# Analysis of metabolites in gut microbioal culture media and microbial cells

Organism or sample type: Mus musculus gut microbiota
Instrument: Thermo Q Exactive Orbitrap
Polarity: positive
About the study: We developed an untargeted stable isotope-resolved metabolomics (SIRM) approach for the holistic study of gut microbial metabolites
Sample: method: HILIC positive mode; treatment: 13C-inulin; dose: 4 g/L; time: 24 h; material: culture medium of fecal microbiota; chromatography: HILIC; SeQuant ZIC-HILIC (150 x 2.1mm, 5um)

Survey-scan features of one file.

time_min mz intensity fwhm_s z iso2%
1.03 74.0971 3.3e8 4 1 -
1.03 139.1228 2.9e7 5 - -
1.03 167.1540 2.1e7 4 - -
1.03 102.1280 1.9e7 5 1 -
1.03 111.0919 1.6e7 5 1 -
1.03 113.1075 1.3e7 5 - -
1.03 72.0815 9.3e6 3 1 12
1.03 99.0920 8.6e6 4 - -
1.06 100.0761 1.5e7 6 1 -
1.08 212.0948 9.3e6 9 1 1
1.39 74.0971 3.5e7 12 - -
1.58 74.0971 2.4e7 7 - -
1.69 74.0971 2.0e7 12 - -
1.99 299.2577 3.2e7 10 1 3
1.99 281.2471 9.8e6 11 1 -
1.99 316.2842 8.6e6 10 1 -
2.02 260.1676 4.2e7 10 1 4
2.02 271.2264 1.0e7 10 1 -
2.04 246.1520 1.1e7 10 1 4
2.09 536.1647 2.0e8 11 1 31
2.09 610.1832 1.8e8 13 1 39
2.09 595.3482 3.2e7 9 1 8
2.09 684.2015 2.8e7 14 1 47
2.09 462.1459 1.6e7 11 1 23
2.09 223.0634 1.5e7 13 - -
2.09 67.7976 1.0e7 13 - -
2.09 297.0821 9.5e6 11 - -
2.11 391.2837 5.8e7 11 1 -
2.11 593.3324 3.3e7 10 1 -
2.11 408.3102 1.5e7 10 1 -
2.11 373.2731 1.2e7 17 1 -
2.18 410.3259 4.6e7 9 1 4
2.18 357.2783 3.8e7 9 1 4
2.18 393.2853 1.1e7 11 1 -
2.18 433.1850 9.2e6 9 - -
2.21 432.2374 1.7e7 9 1 6
2.21 307.2012 1.2e7 7 1 8
2.23 387.1797 7.7e7 9 1 3
2.23 404.2062 5.7e7 9 1 4
2.23 190.0895 2.0e7 7 1 4
2.23 305.1856 1.7e7 7 1 4
2.23 180.1018 1.7e7 7 1 -
2.23 165.0910 1.2e7 20 1 -
2.23 224.0738 1.0e7 7 - -
2.25 316.2115 1.5e7 7 1 -
2.25 188.0739 1.3e7 6 - -
2.25 231.1701 1.3e7 7 - -
2.25 496.2757 9.2e6 6 - -
2.30 316.1862 1.7e7 6 1 -
2.30 431.1692 1.6e7 6 - -
2.30 176.0739 1.2e7 7 - -
2.30 116.0708 1.1e7 9 - -
2.30 326.2069 1.1e7 6 1 -
2.32 229.1543 2.4e7 9 1 -
2.32 366.2130 2.1e7 7 1 -
2.32 292.1312 1.5e7 9 1 -
2.32 165.0683 1.3e7 9 - -
2.32 293.1540 1.2e7 6 - -
2.32 162.0582 1.2e7 9 - -
2.32 263.1386 9.8e6 7 1 -
2.32 329.1813 8.5e6 7 - -
2.35 214.0496 1.6e7 10 1 -
2.35 227.1023 9.4e6 10 1 -
2.37 150.0493 3.4e7 13 1 5
2.37 280.1932 2.6e7 13 - -
2.37 148.0425 2.1e7 11 - -
2.37 227.1411 2.0e7 9 - -
2.37 220.1177 1.5e7 10 1 -
2.37 215.1388 1.5e7 14 1 -
2.37 277.1122 1.5e7 10 - -
2.37 275.1054 1.2e7 10 1 -
2.37 226.1378 1.1e7 9 - -
2.37 146.1085 8.5e6 10 - -
2.40 211.1438 1.1e8 13 1 -
2.40 278.1155 6.4e7 10 1 5
2.40 296.1880 1.3e7 14 - -
2.40 338.3409 1.3e7 10 - -
2.40 313.2144 9.9e6 14 - -
2.42 229.1002 1.0e8 13 1 4
2.42 197.1282 6.4e7 14 1 -
2.42 230.1131 3.0e7 13 1 -
2.42 242.1495 2.9e7 13 1 -
2.42 225.1230 1.1e7 13 1 -
2.44 245.1280 7.5e7 13 1 1
2.44 179.0474 2.6e7 17 1 5
2.44 181.0969 2.5e7 14 1 -
2.44 195.1126 8.6e6 26 1 -
2.47 192.1592 4.6e7 14 1 -
2.49 251.1497 1.8e8 13 1 1
2.52 261.1228 1.2e8 16 1 1
2.52 238.0989 7.0e7 26 1 30
2.52 169.0969 3.5e7 30 1 -
2.52 228.1340 2.0e7 13 1 -
2.52 255.1446 1.1e7 13 1 -
2.54 199.1074 3.4e7 13 1 -
2.56 235.1185 2.0e8 13 1 1
2.56 237.1342 1.3e7 13 1 -
2.59 144.0476 4.4e7 24 1 5
2.61 167.0925 1.5e7 7 1 -
2.61 155.0813 1.4e7 13 1 -
2.63 185.0919 2.2e7 11 1 -
2.63 195.0762 9.5e6 10 1 -
2.66 212.1026 2.4e7 11 1 -
2.71 141.0657 2.5e8 10 1 -
2.71 123.0554 7.6e7 10 1 -
2.80 166.0861 2.7e7 30 - -
2.82 183.0915 9.8e6 27 - -
3.06 74.0971 2.0e7 24 - -
3.20 86.0970 1.3e7 16 - -
3.51 74.0971 2.8e7 14 - -
3.59 190.0894 5.0e7 11 1 4
3.61 74.0972 3.4e7 10 1 -
3.63 224.0737 3.9e7 13 1 4
3.78 391.2834 3.0e7 13 1 4
3.78 192.1593 1.9e7 13 1 -
3.78 433.1847 1.5e7 9 - -
3.78 138.0913 1.2e7 14 1 -
3.78 122.0965 9.6e6 24 1 -
3.80 231.1700 3.5e7 9 1 -
3.80 188.0738 2.9e7 6 - -
3.82 176.0739 4.4e7 7 1 12
3.82 90.0555 1.0e7 7 - -
3.82 110.0603 9.7e6 6 - -
3.82 180.0872 9.2e6 7 - -
3.82 197.1283 8.7e6 10 - -
3.85 251.1498 1.1e9 4 1 1
3.85 235.1186 9.2e8 6 1 1
3.85 221.1105 1.3e8 7 1 4
3.85 237.1342 9.3e7 4 1 -
3.85 167.0926 8.6e7 4 1 6
3.85 269.1061 6.5e7 4 - -
3.85 285.1340 3.0e7 4 1 -
3.85 140.0817 3.0e7 4 - -
3.85 414.2528 2.7e7 4 - -
3.85 357.2317 2.5e7 6 - -
3.85 147.0763 2.3e7 6 - -
3.85 132.0751 2.0e7 6 - -
3.85 202.1799 1.9e7 4 - -
3.85 242.1131 1.4e7 6 - -
3.85 252.1469 1.4e7 4 - -
3.85 328.2224 1.4e7 6 - -
3.85 413.2496 1.1e7 4 - -
3.85 356.2284 9.7e6 4 - -
3.85 217.1544 9.7e6 4 - -
3.85 180.1017 9.3e6 7 - -
3.85 126.0550 8.7e6 6 - -
3.85 245.0954 8.7e6 6 - -
3.85 355.2157 8.6e6 6 1 -
3.87 431.1691 6.9e7 7 1 6
3.87 242.1495 6.9e7 6 1 -
3.87 228.1340 6.5e7 6 1 -
3.87 261.1229 6.4e7 7 1 -
3.87 229.1544 4.7e7 7 - -
3.87 185.0919 4.3e7 7 1 -
3.87 315.0427 4.0e7 6 1 -
3.87 360.1911 2.9e7 6 1 -
3.87 199.1075 2.7e7 7 1 -
3.87 263.1384 2.7e7 6 - -
3.87 225.1231 2.7e7 6 1 -
3.87 165.0683 2.6e7 7 1 -
3.87 326.2068 2.5e7 6 - -
3.87 214.0496 2.3e7 7 1 -
3.87 281.0983 2.2e7 7 1 -
3.87 211.1075 2.2e7 7 1 44
3.87 214.1183 2.1e7 7 1 -
3.87 593.3322 1.9e7 6 1 -
3.87 430.1657 1.9e7 7 - -
3.87 164.0649 1.7e7 7 - -
3.87 357.2780 1.6e7 7 1 -
3.87 410.3257 1.5e7 9 1 -
3.87 412.2368 1.3e7 6 - -
3.87 595.3480 1.2e7 6 1 -
3.87 234.0354 1.2e7 9 - -
3.87 226.1184 1.2e7 6 - -
3.87 116.0708 1.1e7 17 - -
3.87 197.0919 1.0e7 7 - -
3.87 155.0814 1.0e7 7 - -
3.87 213.1231 9.9e6 7 - -
3.87 171.1490 9.9e6 13 - -
3.87 137.1072 9.0e6 6 - -
3.87 276.1338 8.8e6 7 - -
3.90 195.0763 4.0e7 7 1 -
3.90 293.1538 1.6e7 9 - -
3.90 242.1858 1.1e7 7 - -
3.92 212.1027 1.1e8 9 1 1
3.92 255.1447 3.2e7 9 1 6
3.92 271.0960 2.3e7 10 1 9
3.92 238.1183 2.1e7 9 1 -
3.92 316.1861 2.0e7 13 1 -
3.92 269.0895 1.5e7 10 - -
3.92 267.0827 1.1e7 10 1 10
3.92 445.2579 1.0e7 11 - -
3.94 179.0475 3.1e7 21 1 -
3.97 86.0970 2.4e7 9 - -
4.01 150.0493 1.1e8 14 1 4
4.01 148.0425 6.3e7 14 - -
4.01 227.0811 1.5e7 13 1 -
4.01 149.0460 1.3e7 14 - -
4.06 119.0897 1.5e7 9 1 8
4.09 215.1388 2.0e7 17 1 -
4.09 301.1289 1.7e7 7 1 -
4.09 366.2128 1.7e7 23 1 -
4.09 217.0097 9.7e6 10 1 8
4.11 86.0970 4.6e7 13 - -
4.11 209.1030 3.3e7 9 1 -
4.11 115.0415 1.1e7 7 - -
4.11 203.1388 1.0e7 7 1 -
4.11 443.2421 1.0e7 9 - -
4.11 228.1703 9.1e6 10 1 4
4.13 189.1231 1.2e7 10 1 -
4.18 447.1638 1.5e7 13 - -
4.20 229.1543 2.8e7 9 1 -
4.20 223.1107 2.3e7 7 - -
4.20 221.1040 2.2e7 7 - -
4.20 336.1039 1.8e7 9 1 9
4.20 430.2390 1.2e7 9 - -
4.20 158.0811 9.3e6 7 1 5
4.20 224.1140 8.8e6 9 1 -
4.23 146.0269 5.2e7 7 1 27
4.23 219.1336 4.3e7 9 1 -
4.23 129.0561 3.2e7 7 - -
4.23 227.1022 2.4e7 9 1 -
4.23 124.0394 1.9e7 7 1 -
4.23 190.1072 1.2e7 9 1 7
4.23 209.0919 1.0e7 9 1 -
4.23 279.1333 1.0e7 11 1 -
4.23 226.1182 9.3e6 9 1 -
4.23 269.1603 8.6e6 9 1 -
4.30 200.1027 1.6e7 9 1 2
4.30 183.0762 1.4e7 10 1 -
4.35 86.0969 5.7e7 16 - -
4.35 255.0737 2.5e7 17 - -
4.35 141.0657 1.3e7 11 - -
4.35 256.0770 1.2e7 17 1 9
4.42 209.1030 8.0e7 13 1 -
4.44 119.0897 2.1e7 10 1 -
4.47 141.0656 1.1e7 7 - -
4.49 137.0650 1.7e8 13 - -
4.49 136.0617 1.7e8 13 - -
4.49 139.0716 1.6e8 13 - -
4.49 138.0683 1.5e8 13 - -
4.49 140.0750 4.9e7 11 1 -
4.54 229.0968 6.9e7 17 1 -
4.54 119.0897 2.0e7 30 1 -
4.58 114.0664 1.7e7 10 1 -
4.68 166.0722 7.8e7 14 - -
4.68 168.0789 1.6e7 13 - -
4.68 169.0822 1.5e7 13 - -
4.70 167.0755 2.4e7 13 - -
4.73 86.0969 6.1e7 10 - -
4.77 239.1134 3.6e7 16 1 -
4.80 224.1310 9.3e6 30 - -
4.82 227.1410 5.7e7 30 - -
4.82 134.0269 5.3e7 29 - -
4.82 179.0474 4.6e7 30 - -
4.82 220.1176 4.3e7 30 - -
4.82 226.1377 3.1e7 30 - -
4.82 228.1444 2.4e7 30 1 -
4.82 231.1123 2.2e7 14 1 -
4.82 223.1276 1.9e7 30 - -
4.82 135.0303 1.6e7 29 1 -
4.82 222.1243 1.4e7 30 - -
4.85 86.0969 6.5e7 20 - -
4.85 131.0830 8.5e6 6 - -
4.89 126.0662 6.3e7 11 1 1
4.89 119.0896 1.4e7 4 - -
4.96 70.0659 1.6e7 10 1 -
4.99 115.0868 2.9e8 11 1 1
4.99 225.1343 1.1e7 29 - -
5.06 176.0704 1.6e7 7 1 -
5.06 130.0651 1.4e7 7 1 17
5.06 343.1884 1.3e7 9 - -
5.06 178.0441 1.1e7 31 - -
5.06 291.1277 1.0e7 7 - -
5.06 505.1603 1.0e7 7 - -
5.06 214.1094 9.4e6 7 - -
5.06 571.2710 8.7e6 9 1 -
5.08 137.0457 6.0e7 6 - -
5.08 292.1310 4.5e7 7 1 4
5.08 171.0762 2.2e7 7 1 -
5.08 121.0842 1.2e7 6 - -
5.08 159.0763 1.0e7 6 - -
5.08 300.1757 1.0e7 7 - -
5.08 246.1444 8.5e6 10 1 -
5.11 141.0591 2.1e7 6 - -
5.11 214.0642 2.0e7 11 1 5
5.13 131.0491 1.0e7 6 - -
5.16 231.1123 1.4e7 11 - -
5.16 166.0803 9.9e6 11 - -
5.18 137.0457 1.3e8 6 - -
5.18 195.0874 3.2e7 11 1 -
5.18 141.0656 1.6e7 24 1 -
5.18 127.1043 8.7e6 11 - -
5.20 166.0861 1.5e9 13 1 1
5.20 120.0808 7.9e8 13 1 -
5.20 138.0490 1.1e8 11 - -
5.20 140.0557 1.1e8 13 - -
5.20 139.0523 9.7e7 13 - -
5.20 174.1129 4.9e7 13 - -
5.20 175.1162 4.5e7 13 - -
5.20 128.1076 3.7e7 13 - -
5.20 141.0590 3.3e7 10 1 -
5.20 303.1274 2.6e7 10 - -
5.20 302.1241 2.6e7 9 - -
5.20 304.1308 2.2e7 10 - -
5.20 149.0596 2.2e7 10 1 -
5.20 305.1341 2.1e7 10 - -
5.20 131.0491 1.5e7 7 1 -
5.23 173.1095 1.1e7 11 - -
5.25 230.1131 1.6e7 16 - -
5.27 86.0969 1.7e8 11 - -
5.27 137.1185 9.6e6 34 - -
5.32 136.1152 1.2e7 33 - -
5.32 148.0966 1.0e7 14 - -
5.35 86.0969 3.1e8 4 - -
5.37 121.0842 1.8e7 6 - -
5.42 87.1003 3.0e7 13 - -
5.42 216.0976 1.5e7 13 1 -
5.42 306.1943 1.4e7 30 - -
5.44 182.0810 2.2e7 14 1 -
5.49 239.0513 1.4e7 16 1 12
5.51 119.0897 5.0e7 6 - -
5.51 241.0581 3.7e7 16 1 9
5.51 91.1137 2.3e7 16 - -
5.54 132.1018 2.2e9 17 1 -
5.54 86.0969 6.1e8 16 1 -
5.54 138.1219 5.5e7 23 - -
5.61 132.0966 1.5e7 23 - -
5.65 235.1648 5.5e8 21 1 1
5.65 133.1051 1.7e8 29 - -
5.65 352.2433 2.3e7 14 1 -
5.68 119.0899 4.6e7 6 1 -
5.68 88.1036 9.0e6 9 - -
5.75 118.0864 1.3e9 29 1 -
5.82 138.1218 1.9e7 7 - -
5.87 225.0978 6.0e7 19 1 -
5.89 154.0721 1.5e7 16 - -
5.94 135.1118 3.7e7 17 - -
5.94 221.0917 2.0e7 16 1 -
5.94 141.0656 1.3e7 10 - -
5.99 86.0969 5.1e8 21 1 6
6.01 136.1152 1.6e8 21 - -
6.01 137.1185 9.5e7 21 - -
6.01 134.1084 8.8e7 23 - -
6.01 90.1103 6.0e7 19 - -
6.01 135.1118 3.8e7 13 - -
6.01 91.1136 2.8e7 37 - -
6.01 138.1218 2.6e7 14 - -
6.01 130.0863 1.4e7 21 1 5
6.01 89.1069 1.1e7 23 - -
6.01 275.0625 9.0e6 24 - -
6.03 266.1242 6.0e7 13 1 1
6.06 86.0970 4.7e8 10 1 7
6.06 252.1086 7.0e7 17 1 -
6.06 138.0548 1.3e7 6 - -
6.06 187.1075 9.8e6 14 1 -
6.06 123.0554 9.7e6 10 - -
6.11 133.1053 8.3e7 9 - -
6.22 145.0783 1.5e8 14 - -
6.22 138.0549 2.4e7 14 1 1
6.22 144.0750 2.2e7 14 - -
6.22 274.1236 1.3e7 13 - -
6.22 273.1202 1.3e7 13 - -
6.22 275.1271 1.1e7 13 - -
6.22 276.1304 1.0e7 13 1 5
6.25 129.1023 3.1e7 10 1 -
6.30 216.0976 6.3e7 16 1 -
6.30 199.0711 3.6e7 14 1 -
6.39 153.0682 2.3e7 10 - -
6.41 141.0657 7.2e7 21 - -
6.44 104.0532 5.5e7 17 1 5
6.44 392.1477 1.5e7 10 1 5
6.44 166.0531 9.1e6 14 1 5
6.46 150.0582 6.6e8 19 1 5
6.46 133.0317 2.0e8 17 1 4
6.46 148.0426 4.3e7 13 1 11
6.46 72.0815 2.3e7 24 - -
6.46 275.1054 1.7e7 11 1 4
6.46 154.0715 1.1e7 13 - -
6.46 102.0375 1.1e7 16 1 6
6.49 305.1159 3.7e7 9 1 4
6.49 213.1231 1.1e7 46 - -
6.51 200.0938 3.4e7 7 1 -
6.51 198.0871 1.9e7 9 1 -
6.51 159.0915 1.2e7 19 - -
6.53 278.1155 1.5e7 20 1 -
6.53 76.0948 9.0e6 6 - -
6.58 205.0969 1.1e8 16 1 3
6.60 188.0703 9.4e7 16 1 3
6.60 142.0630 1.2e7 11 - -
6.63 141.0657 1.5e9 13 1 -
6.63 123.0554 4.7e8 13 1 -
6.63 147.0858 2.6e7 11 - -
6.63 291.1753 8.5e6 16 - -
6.65 119.0897 1.6e7 7 - -
6.65 86.0970 8.8e6 20 - -
6.68 167.1201 9.2e6 21 - -
6.75 230.1132 1.9e8 10 1 2
6.75 72.0815 1.6e8 9 - -
6.75 198.0251 4.3e7 9 1 10
